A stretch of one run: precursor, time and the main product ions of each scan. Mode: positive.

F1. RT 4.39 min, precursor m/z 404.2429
Peak m/z|norm. int. (%)
103.078|100
107.078|34
118.093|34
184.071|33
199.091|40
203.059|39
235.148|32
243.121|32
332.860|35
345.224|35
376.394|39
389.234|33
394.195|47
402.735|35

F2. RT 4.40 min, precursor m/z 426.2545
Peak m/z|norm. int. (%)
89.059|52
103.075|53
117.091|39
121.086|25
177.113|27
191.127|38
199.016|26
201.084|35
202.116|29
286.230|25
320.168|26
358.127|25
373.216|45
426.255|100

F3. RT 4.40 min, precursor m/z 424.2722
Peak m/z|norm. int. (%)
89.063|27
103.076|53
107.073|25
117.091|100
133.087|56
147.102|46
158.089|28
159.070|28
165.085|24
170.111|25
199.103|26
209.126|26
417.257|25
424.270|51

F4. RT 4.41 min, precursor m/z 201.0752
Peak m/z|norm. int. (%)
159.970|11
166.930|25
201.075|100

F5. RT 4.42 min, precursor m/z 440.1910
Peak m/z|norm. int. (%)
186.992|14
205.007|6
217.160|8
232.999|25
251.005|9
275.004|12
293.020|15
311.029|9
349.006|8
367.023|16
408.332|5
409.026|7
431.188|8
440.187|100

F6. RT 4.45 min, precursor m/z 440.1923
Peak m/z|norm. int. (%)
128.116|24
220.099|21
232.996|20
247.015|25
253.154|20
293.014|27
311.029|22
349.005|21
368.877|21
429.805|22
431.184|74
431.697|24
438.237|20
440.188|100

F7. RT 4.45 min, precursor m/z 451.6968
Peak m/z|norm. int. (%)
95.085|39
162.111|35
179.141|34
186.995|35
247.118|43
256.874|46
293.022|35
311.161|31
343.154|36
427.284|33
431.681|42
440.189|100
440.702|38
449.206|43

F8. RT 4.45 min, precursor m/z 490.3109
Peak m/z|norm. int. (%)
103.077|100
109.074|19
117.087|28
143.112|20
147.100|49
161.115|24
177.115|25
202.116|40
238.145|20
303.093|21
363.204|18
421.080|18
447.773|23
490.317|50

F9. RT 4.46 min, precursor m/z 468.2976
Peak m/z|norm. int. (%)
89.057|67
97.065|61
133.090|75
155.074|75
177.114|97
211.102|61
217.169|75
224.131|64
253.182|76
310.828|71
347.795|95
359.115|61
407.231|100
429.014|67

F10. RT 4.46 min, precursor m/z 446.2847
Peak m/z|norm. int. (%)
103.075|100
129.090|34
133.085|34
169.087|26
191.037|24
205.137|23
292.917|35
300.118|24
327.885|36
354.183|23
365.355|22
388.243|27
410.827|25
415.828|23

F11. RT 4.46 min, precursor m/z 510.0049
Peak m/z|norm. int. (%)
103.077|100
123.117|26
147.101|35
161.120|35
209.123|23
212.093|30
323.120|24
354.254|22
454.933|40
480.476|34
498.997|27
499.489|26
507.481|31
507.805|23

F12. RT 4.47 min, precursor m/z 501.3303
Peak m/z|norm. int. (%)
89.062|60
95.085|33
103.076|100
117.089|35
132.080|40
133.084|42
147.101|91
165.099|31
177.112|51
181.106|38
205.152|37
215.137|32
279.180|33
493.303|33

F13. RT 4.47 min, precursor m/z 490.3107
Peak m/z|norm. int. (%)
89.059|52
103.076|100
131.102|65
133.087|56
147.102|56
179.130|37
236.168|42
246.135|41
254.814|50
283.155|35
383.180|37
417.892|36
448.249|36
470.267|34

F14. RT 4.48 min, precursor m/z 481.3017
Peak m/z|norm. int. (%)
103.076|100
117.094|52
131.109|76
133.086|54
147.097|43
177.115|46
221.140|72
297.121|33
303.184|36
337.042|39
368.901|39
465.299|31
479.220|33
479.261|56

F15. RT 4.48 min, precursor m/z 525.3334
Peak m/z|norm. int. (%)
103.076|100
104.078|13
117.092|32
129.096|11
133.085|27
147.102|24
202.120|11
205.139|13
257.860|10
275.168|10
283.172|10
352.681|11
425.319|10
522.273|12

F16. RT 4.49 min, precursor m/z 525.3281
Peak m/z|norm. int. (%)
103.075|100
133.082|26
147.101|56
162.107|27
173.118|17
177.109|39
178.118|17
191.128|19
250.177|17
283.176|22
377.209|16
458.818|17
522.311|21
523.263|23

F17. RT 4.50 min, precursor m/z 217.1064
Peak m/z|norm. int. (%)
119.049|10
123.115|7
139.141|4
159.027|13
177.034|11
186.061|14
195.045|25
201.047|12
217.107|100

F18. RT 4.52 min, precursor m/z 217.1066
Peak m/z|norm. int. (%)
95.082|11
175.040|9
197.047|9
198.966|9
208.109|11
209.959|11
217.104|100

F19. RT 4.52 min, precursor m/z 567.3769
Peak m/z|norm. int. (%)
103.076|100
117.093|34
129.073|22
133.088|82
143.109|21
147.102|55
209.122|32
211.102|22
249.182|25
297.182|32
404.134|21
421.856|30
565.314|23
565.365|26

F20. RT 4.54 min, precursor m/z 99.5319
Peak m/z|norm. int. (%)
80.995|65
88.024|95
97.028|100

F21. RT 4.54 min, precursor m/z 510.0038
Peak m/z|norm. int. (%)
130.096|25
201.044|27
246.965|26
259.942|28
298.168|35
348.978|24
385.175|25
432.324|26
485.799|26
498.495|54
507.254|26
507.500|100
507.929|39
508.252|28

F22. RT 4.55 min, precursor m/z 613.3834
Peak m/z|norm. int. (%)
89.058|60
90.072|39
103.076|75
147.103|100
159.103|39
191.127|42
262.877|32
267.180|31
365.703|30
401.052|29
439.247|37
566.228|35
610.357|31
611.351|65

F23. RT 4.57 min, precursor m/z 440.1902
Peak m/z|norm. int. (%)
87.042|15
184.070|17
201.183|17
205.005|22
284.874|14
311.025|22
342.892|16
361.830|18
385.224|14
391.014|15
423.328|15
431.186|20
436.902|16
440.190|100

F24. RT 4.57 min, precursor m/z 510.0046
Peak m/z|norm. int. (%)
177.098|31
245.134|29
247.930|27
312.951|29
429.756|34
451.174|50
454.814|28
457.307|31
467.926|34
498.505|56
499.022|29
502.080|31
507.500|100
507.993|32

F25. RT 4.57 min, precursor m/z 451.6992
Peak m/z|norm. int. (%)
95.086|50
103.079|80
189.164|54
231.136|47
233.001|49
233.071|46
255.034|51
256.109|60
431.680|57
436.899|51
440.192|100
440.696|93
449.268|73
451.699|59

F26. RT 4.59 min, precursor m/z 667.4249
Peak m/z|norm. int. (%)
103.076|3
147.102|3
161.114|3
209.136|4
279.184|3
334.167|3
373.238|3
450.709|3
486.243|3
600.305|3
612.318|3
651.297|3
665.382|3
667.425|100

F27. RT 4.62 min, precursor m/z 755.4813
Peak m/z|norm. int. (%)
133.089|2
138.061|2
177.095|4
196.098|2
369.156|2
445.143|2
484.016|2
545.773|2
633.559|2
679.347|2
751.531|2
753.433|3
753.959|3
755.479|100

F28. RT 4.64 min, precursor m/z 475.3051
Peak m/z|norm. int. (%)
103.075|77
117.091|64
133.084|43
134.094|23
147.102|100
161.118|48
177.114|38
180.130|30
183.101|26
209.130|36
231.141|31
233.098|23
253.158|29
421.235|26

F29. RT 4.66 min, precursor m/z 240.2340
Peak m/z|norm. int. (%)
189.092|15
223.099|6
229.001|13
240.233|100

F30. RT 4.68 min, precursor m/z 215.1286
Peak m/z|norm. int. (%)
105.054|100
106.057|20
121.047|11
123.066|58

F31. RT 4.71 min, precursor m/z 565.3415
Peak m/z|norm. int. (%)
103.075|18
117.092|7
147.101|11
161.119|9
177.119|8
202.131|6
229.110|6
385.238|5
467.759|5
479.308|5
562.335|19
562.861|18
563.355|21
565.336|100

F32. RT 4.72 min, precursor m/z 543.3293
Peak m/z|norm. int. (%)
103.075|12
122.066|9
147.103|7
150.972|7
245.135|7
402.362|7
410.856|7
489.139|7
505.880|7
507.498|9
526.261|10
540.316|21
540.856|12
543.323|100

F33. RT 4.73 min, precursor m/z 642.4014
Peak m/z|norm. int. (%)
89.060|61
103.074|100
117.089|60
133.086|55
147.100|49
161.119|37
173.097|38
175.134|28
177.118|27
367.230|29
488.322|22
565.339|22
624.259|21
640.372|22

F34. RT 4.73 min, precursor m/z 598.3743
Peak m/z|norm. int. (%)
103.076|100
117.089|50
131.072|24
131.109|21
147.100|94
169.109|29
175.130|27
192.131|27
203.057|21
235.151|27
321.207|21
473.284|29
561.028|21
565.330|24

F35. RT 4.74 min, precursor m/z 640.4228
Peak m/z|norm. int. (%)
103.079|53
117.091|44
147.099|100
179.131|20
257.168|22
260.088|28
311.217|20
361.869|24
371.237|22
465.280|22
590.784|20
614.773|27
637.375|42
638.392|28

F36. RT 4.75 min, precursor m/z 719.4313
Peak m/z|norm. int. (%)
87.046|16
103.075|15
175.097|13
191.125|18
324.849|12
330.169|13
368.663|11
600.331|15
607.628|12
656.930|13
666.302|12
716.958|19
717.443|14
719.433|100

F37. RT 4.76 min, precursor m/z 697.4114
Peak m/z|norm. int. (%)
113.060|11
139.048|12
165.064|9
175.092|10
214.222|12
234.155|10
275.121|8
434.247|9
450.494|8
466.281|8
479.271|12
660.037|9
695.450|34
697.420|100

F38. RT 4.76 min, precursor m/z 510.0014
Peak m/z|norm. int. (%)
117.091|35
133.096|38
134.991|53
177.125|70
247.086|34
262.095|33
338.036|39
378.966|35
453.295|35
480.909|39
498.495|98
499.019|34
507.503|100
508.019|32

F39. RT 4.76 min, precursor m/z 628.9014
Peak m/z|norm. int. (%)
147.100|90
154.122|100
188.127|94
393.117|83
426.284|86
446.122|85
459.002|80
496.820|93
541.324|81
588.231|89
597.276|99
604.280|100
621.929|79
627.365|95

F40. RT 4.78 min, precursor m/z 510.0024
Peak m/z|norm. int. (%)
113.059|31
127.088|31
133.084|57
134.096|31
216.123|37
228.145|30
342.942|32
441.992|33
498.510|65
499.004|48
507.300|30
507.503|100
508.014|44
508.270|36

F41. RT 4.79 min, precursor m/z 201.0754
Peak m/z|norm. int. (%)
141.962|12
154.970|12
182.991|6
192.110|13
201.075|100

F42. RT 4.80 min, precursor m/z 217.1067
Peak m/z|norm. int. (%)
91.073|3
195.975|9
207.112|17
208.049|14
217.105|100

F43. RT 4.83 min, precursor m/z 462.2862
Peak m/z|norm. int. (%)
103.076|100
117.089|43
161.118|34
188.057|28
328.212|28
329.142|28
354.651|24
392.828|28
393.164|26
445.181|31
446.874|29
459.271|26
459.770|64
459.794|40

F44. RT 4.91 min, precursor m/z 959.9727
Peak m/z|norm. int. (%)
306.082|8
311.013|7
325.132|8
399.210|7
409.176|6
486.121|8
530.970|9
622.739|8
696.896|9
750.854|10
912.347|8
924.455|9
926.706|11
959.967|100

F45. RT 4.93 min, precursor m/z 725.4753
Peak m/z|norm. int. (%)
103.075|8
104.084|9
147.101|23
183.031|6
189.114|7
260.063|7
347.210|7
527.767|7
563.986|7
572.625|7
645.378|9
723.413|7
723.963|24
725.467|100

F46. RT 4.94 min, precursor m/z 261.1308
Peak m/z|norm. int. (%)
98.974|9
167.066|7
202.119|10
207.101|9
233.919|9
235.050|11
253.095|11
261.134|100

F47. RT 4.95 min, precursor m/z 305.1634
Peak m/z|norm. int. (%)
99.042|74
137.129|83
193.100|75
253.135|94
261.183|100
262.268|15
264.127|59
275.110|71
280.936|32
286.940|87
303.176|62

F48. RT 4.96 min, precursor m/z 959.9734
Peak m/z|norm. int. (%)
173.133|12
241.086|10
312.190|12
352.982|10
366.167|10
592.321|11
614.554|12
652.329|11
697.141|10
702.510|10
748.248|10
768.420|10
940.575|17
959.966|100

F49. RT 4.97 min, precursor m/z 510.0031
Peak m/z|norm. int. (%)
233.094|37
255.958|42
302.991|37
349.210|41
353.136|37
368.830|55
389.168|38
421.651|37
425.093|44
426.279|36
498.487|74
507.503|100
508.007|39
508.315|38

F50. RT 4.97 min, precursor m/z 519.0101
Peak m/z|norm. int. (%)
133.089|51
171.138|30
177.134|30
233.144|29
272.068|28
321.927|30
404.249|31
418.822|30
443.109|30
491.280|30
498.495|29
507.501|100
517.278|31
517.307|42

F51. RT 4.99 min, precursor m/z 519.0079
Peak m/z|norm. int. (%)
95.084|24
123.078|21
127.117|21
133.087|26
304.097|21
452.855|24
464.288|21
489.303|20
498.491|44
499.281|22
507.500|100
508.002|41
517.249|33
517.285|32

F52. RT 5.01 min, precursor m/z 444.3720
Peak m/z|norm. int. (%)
103.076|20
109.061|8
119.091|7
193.157|7
226.904|6
235.096|8
245.226|7
307.265|16
338.887|8
372.827|8
376.122|7
442.246|7
442.352|9
444.367|100

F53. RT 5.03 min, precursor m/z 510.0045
Peak m/z|norm. int. (%)
89.061|46
103.074|69
133.086|90
147.105|100
158.096|50
161.117|55
175.098|68
177.111|45
189.113|50
202.118|46
391.235|41
507.336|51
507.499|91
508.002|43

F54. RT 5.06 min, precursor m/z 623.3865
Peak m/z|norm. int. (%)
103.074|8
117.091|12
117.118|3
133.085|8
147.099|6
161.122|3
196.085|2
205.145|3
221.145|3
249.168|3
447.265|3
620.903|15
621.391|14
623.383|100

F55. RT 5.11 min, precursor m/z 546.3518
Peak m/z|norm. int. (%)
89.060|27
103.075|100
117.090|50
133.089|16
147.102|43
147.129|25
161.118|39
177.108|37
191.129|33
213.150|14
468.054|15
502.326|14
544.299|31
544.803|36

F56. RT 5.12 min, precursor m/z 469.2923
Peak m/z|norm. int. (%)
103.076|27
117.094|17
133.086|9
147.102|5
177.112|12
216.134|7
262.112|6
443.277|6
447.260|6
466.280|6
466.778|14
466.803|11
467.277|9
469.287|100

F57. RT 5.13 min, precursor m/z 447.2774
Peak m/z|norm. int. (%)
103.076|45
104.075|10
109.103|10
117.091|40
149.128|9
199.143|8
230.932|10
231.144|10
249.287|11
314.093|8
418.927|10
444.366|9
445.365|8
447.275|100

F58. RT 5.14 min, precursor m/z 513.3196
Peak m/z|norm. int. (%)
117.089|15
133.076|7
143.084|8
147.102|11
148.117|8
199.096|9
223.896|8
243.119|9
426.809|8
508.008|9
510.309|16
510.834|16
511.299|18
513.314|100

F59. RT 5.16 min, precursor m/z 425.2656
Peak m/z|norm. int. (%)
103.079|29
104.077|20
121.085|19
147.101|29
209.129|22
276.144|25
284.860|18
300.181|23
319.177|25
330.168|22
373.344|22
388.858|18
422.756|37
425.260|100

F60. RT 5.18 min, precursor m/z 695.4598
Peak m/z|norm. int. (%)
99.041|4
131.105|4
137.100|4
210.118|4
221.871|3
335.219|3
437.189|7
521.350|3
573.706|3
578.744|4
642.830|4
643.408|3
692.998|3
695.453|100

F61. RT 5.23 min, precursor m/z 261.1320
Peak m/z|norm. int. (%)
208.926|5
212.919|7
224.044|9
224.782|8
257.104|9
261.131|100

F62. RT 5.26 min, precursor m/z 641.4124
Peak m/z|norm. int. (%)
89.061|40
103.076|79
117.091|100
133.086|44
145.082|18
147.100|70
161.118|55
177.112|46
191.131|28
323.211|16
435.257|18
608.379|19
639.361|19
639.865|28

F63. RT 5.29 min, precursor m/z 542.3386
Peak m/z|norm. int. (%)
103.079|16
117.092|24
133.086|6
147.103|11
148.105|5
161.119|6
260.159|4
285.165|4
507.504|5
539.332|8
539.825|5
539.862|7
540.351|5
542.334|100

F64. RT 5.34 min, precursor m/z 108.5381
Peak m/z|norm. int. (%)
89.505|39
90.526|61
98.512|100
99.529|29
108.538|38

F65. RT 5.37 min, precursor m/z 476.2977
Peak m/z|norm. int. (%)
89.061|9
103.074|7
131.105|5
133.090|5
145.079|6
161.116|10
162.123|7
223.141|6
251.189|5
371.221|5
447.481|6
473.110|7
473.786|15
476.297|100

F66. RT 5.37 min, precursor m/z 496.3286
Peak m/z|norm. int. (%)
90.061|18
101.058|19
103.075|100
117.093|40
131.109|24
133.086|55
147.102|66
161.121|32
169.107|19
191.127|21
355.231|18
387.239|21
448.868|20
475.288|17

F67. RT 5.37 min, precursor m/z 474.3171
Peak m/z|norm. int. (%)
91.082|18
103.076|64
103.107|17
117.093|66
133.087|29
147.102|100
161.119|60
162.121|28
177.115|35
187.110|18
196.103|18
205.146|35
411.226|18
471.740|18

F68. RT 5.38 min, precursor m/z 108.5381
Peak m/z|norm. int. (%)
81.941|64
88.023|100
89.950|67
97.028|92

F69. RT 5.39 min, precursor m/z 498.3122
Peak m/z|norm. int. (%)
89.059|15
103.076|80
117.091|41
133.088|15
147.101|14
176.131|14
177.118|16
205.142|14
221.136|15
287.165|11
300.159|12
313.130|12
495.301|17
498.311|100

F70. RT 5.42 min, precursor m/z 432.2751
Peak m/z|norm. int. (%)
89.058|61
103.077|69
117.088|100
161.123|57
175.095|57
216.126|63
242.156|73
245.065|84
260.112|58
294.975|52
304.123|51
319.144|51
406.167|57
430.369|51

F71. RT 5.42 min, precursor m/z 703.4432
Peak m/z|norm. int. (%)
89.057|3
133.091|3
162.121|4
177.111|7
199.094|3
205.142|4
227.131|5
279.178|3
327.159|3
607.360|3
700.434|3
700.946|14
701.455|11
703.436|100

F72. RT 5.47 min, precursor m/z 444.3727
Peak m/z|norm. int. (%)
91.056|17
95.085|16
103.076|17
117.088|15
145.103|15
177.114|22
199.131|18
203.777|20
243.102|15
245.064|22
249.176|16
325.273|60
328.186|15
444.371|100

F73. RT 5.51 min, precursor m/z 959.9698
Peak m/z|norm. int. (%)
131.065|29
313.146|20
366.277|21
463.741|18
507.105|19
540.248|17
562.632|29
571.365|22
604.248|19
619.268|18
658.056|27
787.898|20
865.289|28
959.980|100

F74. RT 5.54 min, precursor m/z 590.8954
Peak m/z|norm. int. (%)
103.077|58
117.092|23
131.106|35
147.102|95
173.116|15
175.133|23
195.106|15
219.164|21
343.295|17
379.250|20
421.228|19
555.404|15
588.918|19
590.888|100

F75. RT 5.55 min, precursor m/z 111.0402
Peak m/z|norm. int. (%)
79.019|29
83.018|4
88.001|19
88.024|100
97.028|51
99.018|20

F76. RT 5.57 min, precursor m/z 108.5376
Peak m/z|norm. int. (%)
88.023|20
97.029|42
98.511|100
99.536|35

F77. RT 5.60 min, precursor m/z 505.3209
Peak m/z|norm. int. (%)
89.059|10
103.075|26
117.093|25
133.085|11
147.101|15
161.117|12
193.148|5
205.143|9
268.146|5
311.204|7
502.307|7
502.812|16
503.269|6
505.317|100

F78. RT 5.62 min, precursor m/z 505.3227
Peak m/z|norm. int. (%)
101.058|5
103.078|12
133.085|12
161.118|5
177.116|8
187.111|8
213.109|7
241.272|5
341.656|5
368.871|5
502.305|10
502.808|7
503.331|21
505.317|100

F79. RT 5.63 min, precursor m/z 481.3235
Peak m/z|norm. int. (%)
103.075|100
104.084|37
117.092|80
131.107|32
133.086|27
148.105|28
161.119|55
165.105|33
172.109|39
175.135|48
191.123|34
199.171|27
202.114|25
479.288|65

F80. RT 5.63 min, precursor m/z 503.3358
Peak m/z|norm. int. (%)
103.075|30
104.079|20
117.091|100
174.117|18
175.134|22
191.133|42
199.170|18
205.143|22
347.211|17
368.742|17
425.289|20
459.311|17
475.298|20
501.329|30

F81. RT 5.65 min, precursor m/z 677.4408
Peak m/z|norm. int. (%)
89.059|37
103.077|100
117.090|64
119.093|29
133.086|35
147.101|57
191.128|55
205.142|58
296.201|24
369.232|27
494.744|24
557.790|31
644.397|28
675.395|40

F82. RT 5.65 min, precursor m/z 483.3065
Peak m/z|norm. int. (%)
81.034|12
89.063|14
103.073|34
107.084|10
117.092|12
133.088|17
187.116|10
195.122|11
389.862|12
473.320|10
480.294|16
481.222|13
481.291|53
483.304|100

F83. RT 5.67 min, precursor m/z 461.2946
Peak m/z|norm. int. (%)
89.060|17
116.056|20
131.106|20
199.167|21
251.088|19
269.145|16
279.197|19
321.198|21
366.168|17
371.262|17
449.245|17
456.825|19
458.775|32
461.289|100

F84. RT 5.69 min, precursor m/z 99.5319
Peak m/z|norm. int. (%)
79.017|75
88.024|91
97.011|87
97.029|100

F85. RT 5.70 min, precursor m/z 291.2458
Peak m/z|norm. int. (%)
98.094|18
98.127|9
105.072|9
107.089|9
109.104|14
135.115|10
141.103|23
149.136|12
153.100|11
205.196|11
231.210|31
261.920|9
274.225|9
291.245|100

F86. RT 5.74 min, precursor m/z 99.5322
Peak m/z|norm. int. (%)
88.023|100
89.774|21
90.525|54
99.532|100

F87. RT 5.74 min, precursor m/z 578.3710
Peak m/z|norm. int. (%)
89.063|4
103.077|15
117.091|18
147.104|4
161.120|10
177.115|5
205.143|4
303.188|5
355.270|4
375.235|4
531.417|5
575.824|6
575.895|5
578.363|100

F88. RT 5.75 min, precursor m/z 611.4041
Peak m/z|norm. int. (%)
117.091|41
131.109|73
133.085|50
147.101|100
175.138|40
216.129|39
249.188|32
353.708|39
457.251|31
561.359|32
592.960|32
608.371|65
609.344|35
609.852|73

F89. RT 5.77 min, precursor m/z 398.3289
Peak m/z|norm. int. (%)
111.079|6
116.069|9
177.091|5
263.137|8
278.079|6
296.877|5
317.154|5
368.169|5
376.185|8
380.897|6
382.244|5
391.156|6
396.272|12
398.327|100

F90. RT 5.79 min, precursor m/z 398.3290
Peak m/z|norm. int. (%)
85.028|52
109.063|46
187.025|29
202.101|29
227.052|43
241.942|34
340.224|32
340.284|51
340.414|36
343.356|30
350.886|33
363.245|42
376.894|44
396.280|100

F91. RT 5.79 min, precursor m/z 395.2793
Peak m/z|norm. int. (%)
83.085|6
163.115|5
168.114|5
200.143|7
234.970|5
239.059|5
315.113|5
319.188|5
325.943|6
385.030|4
386.197|8
393.192|5
393.292|5
395.279|100

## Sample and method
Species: Homo sapiens
Acquired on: maXis
Method: C18 reverse phase, ESI positive, maXis
Material: facial skin swab
Clinical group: healthy
Extract: ethanol-water 1:1
Data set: Shiseido skin samples
Keywords: skin, beauty products
